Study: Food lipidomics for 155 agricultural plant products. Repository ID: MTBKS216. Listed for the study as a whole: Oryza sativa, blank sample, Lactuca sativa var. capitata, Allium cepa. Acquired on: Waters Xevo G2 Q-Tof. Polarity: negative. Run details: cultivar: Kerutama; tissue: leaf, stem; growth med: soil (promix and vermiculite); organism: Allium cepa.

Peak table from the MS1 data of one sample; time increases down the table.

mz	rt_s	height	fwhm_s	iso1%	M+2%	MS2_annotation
109.040	10	1.1e3	1	-	-
221.845	12	8.9e2	2	-	-
280.848	14	1.7e3	2	-	-
278.848	14	1.1e3	2	-	-
146.966	14	1.5e3	1	-	-
382.854	14	4.3e3	2	-	-
380.852	14	4.1e3	2	-	-
162.939	14	1.0e3	4	-	-
152.966	14	9.2e2	2	-	-
341.111	15	4.4e3	5	-	-
325.095	15	2.7e3	3	26	-
355.105	15	6.4e3	5	21	6
145.014	15	9.8e2	5	-	-
120.997	15	2.1e3	5	-	-
158.978	15	1.6e3	3	-	-
152.969	15	1.2e3	6	-	-
356.105	15	1.0e3	2	-	-
623.245	15	9.9e2	8	-	-
312.125	16	2.2e3	5	-	-
433.210	16	1.9e3	5	18	-
609.150	16	1.1e3	6	40	-
219.053	16	1.1e3	7	-	-
199.062	16	1.0e3	4	-	-
112.988	17	4.5e3	4	-	-
174.017	17	4.2e3	5	-	-
282.115	17	3.3e3	4	-	-
245.014	17	3.1e3	6	-	-
247.031	17	2.0e3	5	-	-
329.103	17	1.6e3	5	-	-
129.020	17	1.1e3	6	-	-
279.009	17	9.6e2	4	-	-
347.024	17	8.5e2	5	-	-
173.010	18	1.4e4	5	-	-
142.999	18	8.7e3	5	-	-
249.009	18	2.0e3	5	-	-
175.025	18	1.8e3	5	-	-
158.995	18	8.8e2	8	-	-
136.974	18	5.5e3	7	9	15
247.027	19	2.0e3	7	-	-
193.050	20	1.3e3	8	-	-
769.406	20	1.5e3	9	-	-
158.978	21	1.3e3	4	-	-
282.999	21	8.9e2	5	-	-
313.109	22	6.6e3	8	25	3	C18H17O5-
102.948	25	1.6e3	2	-	-
430.098	25	8.5e2	4	-	-
146.937	25	2.2e3	2	-	-
190.929	25	1.6e3	2	-	-
206.972	25	1.3e3	5	-	-
210.947	25	1.3e3	5	-	-
161.010	25	5.4e3	7	-	-
317.005	26	2.5e3	3	-	-
319.006	26	1.9e3	3	-	-
429.091	26	4.7e3	8	-	-
127.022	26	3.7e3	6	-	-
210.951	27	1.3e3	10	-	-
430.095	28	9.8e2	6	-	-
153.019	29	2.0e3	7	-	-
219.844	30	1.1e3	2	-	-
360.982	30	1.7e3	8	14	-
362.979	31	2.0e3	9	-	-
221.842	31	1.0e3	3	-	-
219.846	32	1.6e3	18	-	-
221.844	35	9.1e2	9	-	-
219.847	38	1.3e3	3	-	-
210.950	41	9.3e2	4	-	-
176.844	44	1.6e3	3	-	-
221.843	47	9.5e2	12	-	-
783.423	54	1.5e3	8	54	-
221.845	54	9.6e2	7	-	-
753.402	55	1.2e3	3	-	-
180.840	62	1.0e3	7	-	-
770.394	64	1.0e3	4	-	-
753.409	66	3.5e3	7	54	-
176.844	67	1.0e3	2	-	-
219.847	70	1.4e3	13	-	-
176.844	72	1.1e3	8	-	-
721.364	73	1.1e3	6	-	-
221.842	74	1.0e3	9	-	-
178.842	75	2.0e3	26	-	-
219.846	82	1.6e3	24	-	-
221.840	86	1.3e3	6	-	-
180.840	87	8.8e2	16	-	-
221.844	87	1.1e3	12	-	-
481.259	87	2.2e3	5	-	-
221.839	89	1.0e3	3	-	-
559.312	89	2.4e3	5	34	-
325.184	89	1.0e3	2	-	-
513.303	90	9.9e2	2	-	-
109.040	91	1.0e3	1	-	-
325.183	92	1.3e3	2	-	-
261.889	93	8.4e2	3	-	-
666.070	95	1.1e3	3	-	-
483.274	95	1.9e3	5	-	-
221.841	96	9.7e2	5	-	-
564.323	97	8.6e2	3	-	-
483.281	97	1.2e3	2	-	-
476.279	98	2.1e3	4	-	-
176.843	98	1.5e3	43	-	-
219.844	100	1.5e3	16	-	-
221.843	104	9.7e2	9	-	-
339.201	106	1.0e3	4	-	-
485.283	108	1.8e4	5	36	6
219.846	113	1.3e3	8	-	-
221.843	113	1.3e3	3	-	-
452.278	115	1.1e3	3	-	-
180.839	116	1.0e3	8	-	-
197.808	118	8.7e2	5	-	-
221.844	120	1.0e3	3	-	-
221.840	122	8.5e2	2	-	-
176.843	123	1.4e3	20	-	-
781.440	123	9.4e2	3	46	-
178.842	124	2.2e3	56	-	-
219.847	124	1.3e3	7	14	-
180.841	126	9.4e2	2	-	-
158.976	127	1.1e3	7	-	-
610.375	129	1.1e4	5	40	8
493.296	129	3.6e3	4	-	-
550.356	130	1.4e3	3	40	-
219.847	136	1.2e3	4	-	-
221.843	137	9.7e2	10	-	-
109.040	138	9.0e2	2	-	-
219.842	139	1.2e3	2	-	-
770.461	139	3.3e3	3	46	17
753.445	139	2.4e3	3	47	-
610.382	141	1.2e3	1	-	-
197.809	141	8.9e2	10	-	-
277.218	142	3.7e3	3	20	-
658.410	143	2.1e3	4	-	-
765.442	143	1.0e3	3	59	24
782.459	145	8.9e2	5	52	-
645.418	145	3.6e3	3	64	17
658.418	145	2.0e3	2	-	-
636.425	147	2.7e3	3	45	-
746.463	150	6.3e3	4	55	19
180.841	150	1.7e3	5	-	-
197.808	151	8.8e2	4	-	-
652.425	152	1.2e3	5	39	-
176.846	152	1.1e3	2	-	-
646.419	152	9.7e2	2	-	-
645.420	153	1.2e3	4	-	-
635.412	154	2.6e3	5	23	23
634.412	154	6.5e3	5	-	-
195.811	155	8.5e2	3	-	-
851.523	155	1.0e3	6	62	-
694.469	156	8.4e2	5	-	-
785.485	157	2.9e3	3	-	-
872.536	157	9.4e2	5	-	-
197.808	157	9.0e2	7	-	-
784.480	158	5.9e3	3	-	-
158.975	158	1.1e3	5	-	-
279.233	160	3.2e3	3	21	-
109.041	160	8.5e2	10	-	-
221.843	160	9.2e2	5	-	-
180.841	160	9.5e2	4	-	-
176.842	162	1.5e3	14	-	-
645.415	162	1.1e3	4	-	-
839.476	162	9.4e2	4	-	-
849.505	163	1.9e3	4	48	-
997.578	163	1.4e3	4	52	-
176.845	164	1.0e3	4	-	-
760.480	167	1.3e4	4	44	11	C39H71NO11P-
757.468	167	1.1e3	4	-	-
219.846	170	1.5e3	6	-	-
195.811	171	8.5e2	4	-	-
219.845	172	1.4e3	7	-	-
255.234	172	3.7e3	3	22	-
180.838	172	1.2e3	4	-	-
178.842	173	2.2e3	25	-	-
176.844	173	1.4e3	10	-	-
997.584	173	9.5e2	3	45	53
759.477	173	9.5e2	3	-	-
100.933	173	1.8e3	26	-	-
355.158	173	1.0e3	3	-	-
158.974	173	1.3e3	11	12	-
109.040	173	1.2e3	5	-	-
851.516	176	1.7e3	3	-	-
774.495	177	1.0e3	3	46	-
833.511	177	2.3e3	4	41	-
853.523	177	9.0e2	2	60	-
825.497	177	2.1e3	3	48	47
823.481	177	1.0e3	4	-	-
790.527	177	9.0e2	2	-	-
835.526	178	5.7e3	4	57	17
158.977	178	1.3e3	2	-	-
826.490	178	1.3e3	2	77	-
787.500	178	2.7e3	3	45	-
789.518	178	1.8e3	3	-	-
850.505	179	1.1e3	3	-	-
281.251	179	1.0e3	3	-	-
197.808	180	9.9e2	10	-	-
219.841	180	1.1e3	3	-	-
109.040	180	9.0e2	5	-	-
221.842	184	8.4e2	6	-	-
219.846	185	9.5e2	6	-	-
158.976	185	9.8e2	7	-	-
219.844	187	9.0e2	6	-	-
835.523	187	2.6e3	4	51	-
593.405	188	3.1e3	3	40	-
619.422	189	1.5e4	3	35	11
